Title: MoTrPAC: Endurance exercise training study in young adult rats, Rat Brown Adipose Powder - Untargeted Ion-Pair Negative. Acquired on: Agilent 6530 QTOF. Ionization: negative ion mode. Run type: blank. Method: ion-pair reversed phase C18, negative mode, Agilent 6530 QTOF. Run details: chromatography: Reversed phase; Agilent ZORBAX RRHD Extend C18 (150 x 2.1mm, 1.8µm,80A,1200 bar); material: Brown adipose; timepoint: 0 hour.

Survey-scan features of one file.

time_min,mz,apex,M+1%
4.81,475.969,1.5e3,-
4.82,505.935,2.6e3,-
4.82,729.898,2.5e3,-
4.82,732.930,1.8e3,-
4.82,690.911,1.7e3,-
4.82,445.914,1.6e3,-
4.82,626.881,1.5e3,-
4.82,514.953,1.5e3,-
4.82,660.929,1.5e3,-
4.84,159.941,4.2e3,-
4.84,531.979,3.4e3,-
4.84,769.911,2.2e3,-
4.84,571.914,2.1e3,-
4.84,656.958,2.0e3,-
4.84,787.890,2.0e3,-
4.84,567.889,1.9e3,-
4.84,840.808,1.8e3,-
4.84,685.820,1.7e3,-
4.84,708.876,1.6e3,-
4.84,570.921,1.5e3,-
4.86,518.957,2.0e3,-
4.86,443.818,1.9e3,-
4.86,702.847,1.9e3,-
4.87,449.917,3.8e3,-
4.87,525.900,3.6e3,-
4.87,571.902,2.1e3,-
4.87,420.827,1.9e3,-
4.87,147.946,1.8e3,-
4.87,589.858,1.7e3,-
4.87,258.865,1.6e3,-
4.87,325.849,1.6e3,-
4.87,374.893,1.5e3,-
4.87,781.858,1.5e3,-
4.87,452.921,1.5e3,-
4.89,550.887,1.9e3,-
4.89,601.815,1.8e3,-
4.91,510.937,2.5e3,-
4.91,547.880,1.6e3,-
4.91,630.870,1.5e3,-
4.92,581.857,1.9e3,-
4.92,845.894,1.6e3,-
4.92,760.820,1.5e3,-
4.92,763.889,1.5e3,-
4.94,631.955,2.8e3,-
4.94,689.905,2.6e3,-
4.94,303.902,2.3e3,-
4.94,425.924,2.1e3,-
4.94,656.951,2.0e3,-
4.96,371.888,3.0e3,-
4.96,587.937,3.0e3,-
4.96,744.923,2.6e3,-
4.96,625.877,2.5e3,-
4.96,265.829,1.8e3,-
4.96,621.871,1.5e3,-
4.97,494.936,2.4e3,-
4.97,436.957,1.8e3,-
4.97,563.888,1.7e3,-
4.99,199.851,3.3e3,-
4.99,443.894,2.3e3,-
4.99,629.874,2.1e3,-
4.99,742.858,1.9e3,-
4.99,603.815,1.8e3,-
4.99,628.924,1.6e3,-
5.01,531.920,4.0e3,-
5.01,687.912,3.3e3,-
5.01,532.922,2.9e3,-
5.01,665.857,2.0e3,-
5.01,119.919,1.8e3,-
5.01,642.892,1.7e3,-
5.01,711.929,1.6e3,-
5.01,653.918,1.6e3,-
5.02,449.975,2.9e3,-
5.02,408.835,2.1e3,-
5.02,509.924,2.0e3,-
5.02,612.916,1.9e3,-
5.02,658.841,1.8e3,-
5.02,568.925,1.5e3,-
5.04,668.936,2.2e3,-
5.04,465.917,2.0e3,-
5.04,652.921,1.8e3,-
5.04,414.916,1.6e3,-
5.04,512.940,1.5e3,-
5.06,445.816,2.6e3,-
5.06,629.925,2.1e3,-
5.06,566.909,2.0e3,-
5.06,396.876,1.6e3,-
5.06,533.915,1.6e3,-
5.07,492.947,2.8e3,-
5.07,528.916,1.8e3,-
5.07,708.875,1.5e3,-
5.09,823.851,1.5e3,-
5.11,681.820,1.8e3,-
5.11,678.817,1.7e3,-
5.11,395.954,1.7e3,-
5.12,601.823,2.2e3,-
5.12,144.924,1.9e3,-
5.12,722.876,1.6e3,-
5.14,483.891,2.7e3,-
5.14,448.919,2.1e3,-
5.14,578.932,1.8e3,-
5.14,642.888,1.7e3,-
5.14,520.875,1.6e3,-
5.14,771.904,1.6e3,-
5.16,665.864,1.9e3,-
5.16,685.811,1.6e3,-
5.17,413.984,3.6e3,-
5.17,407.906,2.5e3,-
5.17,156.945,2.3e3,-
5.17,656.841,2.1e3,-
5.17,265.829,1.9e3,-
5.17,655.969,1.9e3,-
5.17,538.909,1.6e3,-
5.19,591.939,2.3e3,-
5.19,693.925,2.0e3,-
5.19,617.928,1.8e3,-
5.19,348.949,1.8e3,-
5.19,481.886,1.7e3,-
5.21,363.922,3.6e3,-
5.21,494.931,2.3e3,-
5.21,580.919,2.2e3,-
5.21,445.889,1.9e3,-
5.21,769.913,1.8e3,-
5.21,628.918,1.7e3,-
5.22,680.891,2.0e3,-
5.22,665.856,1.8e3,-
5.22,513.946,1.7e3,-
5.24,349.939,3.9e3,-
5.24,507.927,2.7e3,-
5.24,131.916,2.5e3,-
5.24,389.934,2.2e3,-
5.24,407.855,2.1e3,-
5.24,450.917,2.1e3,-
5.24,533.940,2.0e3,-
5.24,675.951,1.7e3,-
5.24,507.866,1.7e3,-
5.26,502.831,2.5e3,-
5.26,103.921,2.3e3,-
5.26,598.891,1.8e3,-
5.26,707.867,1.8e3,-
5.26,558.962,1.8e3,-
5.26,579.984,1.8e3,-
5.26,502.939,1.5e3,-
5.26,811.895,1.5e3,-
5.27,407.859,1.9e3,-
5.27,472.870,1.9e3,-
5.27,556.865,1.9e3,-
5.29,207.967,3.2e3,-
5.29,485.893,2.0e3,-
5.29,660.851,1.9e3,-
5.29,472.966,1.6e3,-
5.29,666.860,1.6e3,-
5.29,648.910,1.5e3,-
5.31,353.963,3.9e3,-
5.31,484.905,3.6e3,-
5.31,573.966,3.2e3,-
5.31,530.923,2.6e3,-
5.31,505.870,2.4e3,-
5.31,443.900,1.7e3,-
5.31,600.955,1.5e3,-
5.32,481.892,2.0e3,-
5.32,512.947,1.9e3,-
5.32,452.922,1.9e3,-
5.32,465.872,1.9e3,-
5.32,393.966,1.9e3,-
5.32,603.809,1.8e3,-
5.32,675.943,1.6e3,-
5.32,408.836,1.6e3,-
5.34,373.991,3.2e3,-
5.34,638.875,2.1e3,-
5.34,436.953,1.8e3,-
5.34,535.922,1.6e3,-
5.36,549.952,2.3e3,-
5.36,628.923,1.9e3,-
5.36,494.936,1.9e3,-
5.36,547.921,1.6e3,-
5.36,509.924,1.5e3,-
5.37,571.909,2.4e3,-
5.37,704.913,2.3e3,-
5.37,667.858,2.0e3,-
5.37,762.896,1.9e3,-
5.37,786.907,1.8e3,-
5.37,667.926,1.8e3,-
5.37,720.885,1.8e3,-
5.37,631.872,1.6e3,-
5.37,746.891,1.6e3,-
5.37,747.873,1.6e3,-
5.37,635.935,1.6e3,-
5.37,432.949,1.6e3,-
5.37,247.983,1.6e3,-
5.37,396.878,1.5e3,-
5.39,223.020,2.5e3,-
5.39,647.894,2.4e3,-
5.39,689.893,2.0e3,-
5.39,749.929,1.8e3,-
5.39,749.861,1.7e3,-
5.39,601.822,1.7e3,-
5.41,624.880,2.1e3,-
5.41,494.932,2.1e3,-
5.41,615.859,1.6e3,-
5.41,550.879,1.5e3,-
5.42,622.907,2.6e3,-
5.42,527.915,2.2e3,-
5.42,478.888,2.1e3,-
5.42,566.901,2.1e3,-
5.42,656.944,1.8e3,58
5.42,656.838,1.8e3,-
5.42,616.821,1.6e3,-
5.42,513.942,1.5e3,-
5.44,455.995,4.4e3,-
5.44,480.882,4.1e3,-
5.44,492.947,2.2e3,-
5.44,450.922,2.0e3,-
5.44,690.904,1.9e3,-
5.44,629.909,1.8e3,-
5.44,361.814,1.8e3,-
5.44,238.970,1.8e3,-
5.44,622.829,1.7e3,-
5.44,119.921,1.5e3,-
5.44,692.898,1.5e3,-
5.46,491.965,3.8e3,-
5.46,523.905,2.5e3,-
5.46,327.956,2.4e3,-
5.46,553.941,2.3e3,-
5.46,615.955,2.1e3,-
5.46,526.903,2.0e3,-
5.46,669.933,2.0e3,-
5.46,702.848,1.9e3,-
5.46,633.924,1.5e3,-
5.47,573.964,3.0e3,-
5.47,522.875,2.5e3,-
5.47,142.991,2.4e3,-
5.47,476.953,2.2e3,-
5.47,173.014,2.1e3,-
5.47,390.860,2.0e3,-
5.47,575.945,1.8e3,-
5.47,558.957,1.8e3,-
5.47,707.881,1.8e3,-
5.47,556.868,1.7e3,-
5.47,443.817,1.5e3,-
5.49,250.982,2.0e3,-
5.49,440.869,2.0e3,-
5.49,192.961,1.6e3,-
5.51,227.922,2.7e3,-
5.51,633.945,1.8e3,-
5.51,538.910,1.8e3,-
5.51,430.951,1.5e3,-
5.51,653.914,1.5e3,-
5.52,586.935,3.4e3,-
5.52,331.981,3.4e3,-
5.52,420.934,2.2e3,-
5.52,620.835,1.8e3,-
5.52,389.938,1.7e3,-
5.52,691.937,1.5e3,-
5.54,462.925,4.5e3,-
5.54,489.907,2.6e3,-
5.54,389.933,1.7e3,-
5.54,603.908,1.6e3,-
5.54,624.886,1.5e3,-
5.56,705.874,1.9e3,-
5.56,591.940,1.8e3,-
5.56,520.877,1.7e3,-
5.56,402.903,1.6e3,-
5.57,533.952,2.6e3,-
5.57,433.935,1.9e3,-
5.57,176.988,1.8e3,-
5.57,660.861,1.8e3,-
5.57,657.851,1.8e3,-
5.59,704.908,2.7e3,-
5.61,628.924,2.2e3,-
5.61,518.946,1.7e3,-
5.62,391.166,2.8e3,-
5.62,165.140,2.4e3,-
5.62,258.865,2.3e3,-
5.62,451.943,2.1e3,-
5.62,664.899,2.1e3,-
5.62,629.919,1.7e3,-
5.62,580.917,1.6e3,-
5.64,485.032,2.1e3,-
5.64,705.892,1.8e3,-
5.64,525.906,1.8e3,-
5.64,532.917,1.7e3,-
5.64,764.878,1.6e3,-
5.64,563.890,1.5e3,-
5.66,497.982,3.1e3,-
5.66,534.925,1.7e3,-
5.66,740.886,1.6e3,-
5.67,292.992,3.5e3,-
5.67,591.934,2.0e3,-
5.67,444.895,1.7e3,-
5.67,533.847,1.6e3,-
5.69,230.870,2.5e3,-
5.69,702.849,1.8e3,-
5.69,540.905,1.8e3,-
5.69,722.865,1.6e3,-
5.71,623.880,2.4e3,-
5.71,627.914,1.7e3,-
5.71,521.907,1.6e3,-
5.74,464.920,3.6e3,42
5.74,320.901,2.9e3,-
5.74,527.925,2.2e3,-
5.74,598.892,1.8e3,-
5.74,706.880,1.8e3,-
5.74,560.885,1.6e3,-
5.76,325.904,3.1e3,-
5.76,525.898,2.2e3,-
5.76,394.953,1.9e3,-
5.76,571.907,1.6e3,-
5.76,269.935,1.6e3,-
5.76,502.942,1.5e3,-
5.77,522.870,1.7e3,-
5.77,575.940,1.6e3,-
5.79,415.980,4.1e3,-
5.79,307.931,2.5e3,-
5.79,640.878,1.7e3,-
5.79,481.892,1.6e3,-
5.82,409.961,2.8e3,-
5.82,546.918,2.4e3,-
5.82,485.892,2.2e3,-
5.82,424.905,1.8e3,-
5.84,211.960,4.5e3,-
5.84,451.950,3.0e3,-
5.84,380.923,2.6e3,-
5.86,201.959,4.5e3,22
5.86,382.919,4.4e3,-
5.86,209.964,3.3e3,-
5.86,289.993,2.3e3,-
5.86,664.896,2.1e3,-
5.86,501.058,1.9e3,-
5.86,553.878,1.8e3,-
5.86,506.906,1.7e3,-
5.87,451.845,4.5e3,-
5.87,454.065,3.6e3,-
5.87,541.072,3.2e3,-
5.87,385.109,2.4e3,-
5.87,221.983,2.3e3,-
5.87,440.048,2.3e3,-
5.87,133.925,2.2e3,-
5.87,223.980,2.1e3,-
5.87,369.947,1.9e3,-
5.87,622.912,1.8e3,-
5.87,408.934,1.7e3,-
5.87,511.866,1.7e3,-
5.87,210.932,1.7e3,-
5.87,327.899,1.6e3,-
5.87,544.079,1.6e3,-
5.89,982.993,2.3e3,-
5.89,407.910,2.0e3,-
5.91,384.889,2.4e3,-
5.92,342.903,1.8e3,-
5.95,318.267,4.4e3,-
5.95,147.901,4.2e3,-
5.95,171.945,4.2e3,-
5.97,345.277,4.1e3,-
5.97,137.899,2.7e3,-
5.97,955.973,1.8e3,-
5.97,285.257,1.8e3,-
5.99,121.929,3.9e3,-
5.99,514.122,2.7e3,-
5.99,161.944,2.7e3,-
5.99,580.173,2.6e3,-
5.99,468.080,2.5e3,-
5.99,460.131,1.7e3,-
5.99,136.894,1.7e3,-
6.00,120.932,2.4e3,-
6.00,128.951,1.9e3,-
6.02,230.872,2.9e3,-
6.02,426.955,2.6e3,-
6.02,420.938,2.6e3,-
6.02,384.968,2.0e3,-
6.02,198.932,1.7e3,-
6.04,202.989,4.1e3,-
6.04,408.983,4.0e3,-
6.04,158.892,3.5e3,-
6.04,127.002,3.0e3,-
6.04,284.992,2.4e3,-
6.04,402.969,2.4e3,-
6.04,396.878,2.4e3,-
6.04,354.940,2.1e3,-
6.04,556.886,2.0e3,-
6.04,496.921,1.9e3,-
6.04,217.855,1.7e3,-
6.04,466.969,1.6e3,-
6.05,442.968,4.1e3,-
6.05,160.890,3.5e3,-
6.05,524.967,3.2e3,-
6.05,326.980,3.2e3,27
6.05,232.870,3.0e3,-
6.05,502.937,2.4e3,-
6.05,418.962,2.4e3,-
6.05,300.982,2.4e3,-
6.05,441.971,2.3e3,-
6.05,458.926,2.2e3,-
6.05,526.961,2.1e3,-
6.05,360.964,2.1e3,-
6.05,528.903,2.1e3,-
6.05,584.931,2.0e3,-
6.05,424.970,1.8e3,-
6.05,642.930,1.8e3,-
6.05,506.985,1.8e3,-
6.05,220.997,1.8e3,-
